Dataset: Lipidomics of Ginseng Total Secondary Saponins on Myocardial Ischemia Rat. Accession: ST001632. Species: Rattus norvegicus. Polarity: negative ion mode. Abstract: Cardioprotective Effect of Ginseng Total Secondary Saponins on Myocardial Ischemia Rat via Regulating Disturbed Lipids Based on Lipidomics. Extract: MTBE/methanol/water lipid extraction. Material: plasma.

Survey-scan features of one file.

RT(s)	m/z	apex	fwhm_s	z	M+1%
769	716.056	3.6e3	8	-	-
769	716.086	3.4e3	7	-	-
769	716.985	3.2e3	12	3	149
769	716.128	3.2e3	12	-	-
769	715.796	3.1e3	7	3	131
769	716.009	3.0e3	7	-	-
769	715.883	2.9e3	9	3	179
769	715.949	2.8e3	11	3	207
769	715.766	2.0e3	6	3	196
770	717.243	3.8e3	10	2	96
770	716.923	3.5e3	8	3	117
770	717.085	3.2e3	8	3	185
770	716.093	3.2e3	10	-	-
770	715.562	3.0e3	7	2	87
770	716.050	2.7e3	8	-	-
770	715.996	2.7e3	9	-	-
770	715.984	2.6e3	9	-	-
770	747.482	1.9e3	6	-	-
771	716.322	6.8e3	10	2	79
771	716.966	5.2e3	7	3	69
771	716.979	4.4e3	8	3	83
771	716.893	4.3e3	11	2	134
771	715.964	4.0e3	7	3	173
771	716.074	4.0e3	8	-	-
771	716.173	3.8e3	10	-	-
771	717.208	3.7e3	5	2	107
771	716.942	3.7e3	9	-	-
771	716.144	3.2e3	9	-	-
771	715.854	3.1e3	6	-	-
771	715.923	3.0e3	4	-	-
771	715.868	2.0e3	8	-	-
771	715.911	2.0e3	7	-	-
772	869.612	5.3e3	11	-	-
772	815.630	4.7e3	5	-	-
773	774.482	6.4e3	5	-	-
773	716.130	3.2e3	8	-	-
774	852.498	5.5e3	5	-	-
775	746.571	6.9e3	4	-	-
775	778.577	6.5e3	7	-	-
775	870.624	5.3e3	4	-	-
776	794.571	5.7e3	4	-	-
776	891.598	4.3e3	4	-	-
777	820.620	6.1e3	9	-	-
778	830.625	5.8e3	5	-	-
778	743.608	4.5e3	4	-	-
778	916.569	4.4e3	6	-	-
778	832.378	1.6e3	6	3	217
779	429.311	4.7e3	6	-	-
779	791.491	3.4e3	10	-	-
779	856.566	2.6e3	5	-	-
779	856.793	2.4e3	6	-	-
779	856.828	2.3e3	5	-	-
779	855.968	2.2e3	7	-	-
779	856.059	1.4e3	9	-	-
780	769.624	6.6e3	6	-	-
780	829.601	5.1e3	7	-	-
780	856.747	2.9e3	4	-	-
780	855.452	2.8e3	7	3	162
780	855.333	2.7e3	5	2	81
780	899.688	2.4e3	5	-	-
780	829.589	2.3e3	5	-	-
780	856.773	2.3e3	4	-	-
780	855.435	2.2e3	4	3	230
780	829.712	2.1e3	7	-	-
781	926.612	7.4e3	5	-	-
781	848.631	6.0e3	10	-	-
781	939.623	5.8e3	5	-	-
781	892.645	5.7e3	8	-	-
781	894.673	4.6e3	6	-	-
781	748.570	3.6e3	23	-	-
781	881.612	3.5e3	11	-	-
781	871.582	2.6e3	18	-	-
781	855.866	2.3e3	7	-	-
781	855.418	2.0e3	6	2	157
781	856.947	1.9e3	6	-	-
781	856.911	1.8e3	5	-	-
782	913.621	5.3e3	7	1	51
782	848.596	4.5e3	8	-	-
782	819.550	1.9e3	13	-	-
783	856.595	7.4e3	20	1	41
783	427.296	1.9e3	10	-	-
783	830.547	1.8e3	7	-	-
784	800.626	4.1e3	4	-	-
784	870.549	4.0e3	15	-	-
784	826.642	3.9e3	5	-	-
784	770.571	2.7e3	10	-	-
784	775.597	2.5e3	15	-	-
785	832.593	5.7e3	12	-	-
785	805.645	4.1e3	5	-	-
785	851.564	3.9e3	18	-	-
785	844.562	3.7e3	20	-	-
785	896.639	3.3e3	5	-	-
785	821.567	2.3e3	12	-	-
785	776.479	2.3e3	11	-	-
785	816.509	2.3e3	5	-	-
785	716.631	1.1e3	9	-	-
786	747.567	7.6e3	16	-	-
786	898.580	5.9e3	16	1	45
786	828.580	4.0e3	15	-	-
786	842.629	3.9e3	9	-	-
